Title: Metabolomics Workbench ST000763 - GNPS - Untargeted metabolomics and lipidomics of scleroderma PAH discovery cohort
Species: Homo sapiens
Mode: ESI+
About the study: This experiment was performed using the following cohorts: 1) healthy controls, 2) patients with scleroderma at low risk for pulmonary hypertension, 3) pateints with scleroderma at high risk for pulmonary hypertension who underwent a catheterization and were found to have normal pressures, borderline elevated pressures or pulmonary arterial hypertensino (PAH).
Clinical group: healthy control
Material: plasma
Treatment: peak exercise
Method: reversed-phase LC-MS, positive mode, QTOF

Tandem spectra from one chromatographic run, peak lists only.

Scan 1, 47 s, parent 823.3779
**LARGE [over 15%]** 409.173,437.194,823.376

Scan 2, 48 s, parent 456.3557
**LARGE [over 15%]** 59.063,88.113,403.323,421.334,439.338,456.353
**SMALL [up to 15%]** 119.088,133.089,156.138,245.223,303.234,321.255,327.206,367.305,375.331,385.314,397.201,421.265,439.244

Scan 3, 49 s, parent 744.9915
**LARGE [over 15%]** 744.992
**SMALL [up to 15%]** 71.090,89.061,131.074,133.084,175.092,177.112,199.124,209.121,221.144,247.204,265.158,291.231,292.242,330.258,331.244,335.247,353.233,415.211,416.212,437.185,437.204,451.204,714.455,735.982,736.466,736.488,736.521

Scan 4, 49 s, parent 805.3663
**LARGE [over 15%]** 437.194,805.367
**SMALL [up to 15%]** 391.177

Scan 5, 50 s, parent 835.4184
**LARGE [over 15%]** 421.220,437.196,835.419

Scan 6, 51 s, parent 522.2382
**LARGE [over 15%]** 393.087,449.149,522.240
**SMALL [up to 15%]** 260.992,337.025,437.197,505.217

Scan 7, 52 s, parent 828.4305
**LARGE [over 15%]** 397.201,414.228,415.213,828.431
**SMALL [up to 15%]** 119.086,263.128,432.236,437.193,460.268

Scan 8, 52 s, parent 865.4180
**LARGE [over 15%]** 437.194,451.208,865.408
**SMALL [up to 15%]** 433.180,434.182,450.209,451.156,453.164

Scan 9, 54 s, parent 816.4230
**LARGE [over 15%]** 251.127,385.201,402.228,415.211,432.236,616.175
**SMALL [up to 15%]** 119.085,133.065,135.081,261.109,263.129,281.135,402.268,419.186,420.178,437.189,439.238,439.252,457.261,474.274,474.293,617.174,754.260

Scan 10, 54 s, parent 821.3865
**LARGE [over 15%]** 407.184,437.194,821.384
**SMALL [up to 15%]** 479.237

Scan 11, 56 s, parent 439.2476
**LARGE [over 15%]** 119.087,133.067,261.112,439.248
**SMALL [up to 15%]** 83.053,88.113,97.068,111.044,214.954,239.154,263.132,305.171,367.304,375.331,385.308,398.049,403.320,404.301,421.328,422.325

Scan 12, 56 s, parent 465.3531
**LARGE [over 15%]** 405.165,447.346,465.354
**SMALL [up to 15%]** 59.062,69.045,189.130,263.129,279.226,291.231,295.222,315.238,331.260,349.102,382.217,385.294,393.326,397.201,401.353,405.195,405.230,405.249,405.336,407.183,411.315,411.334,429.330,447.273,448.217
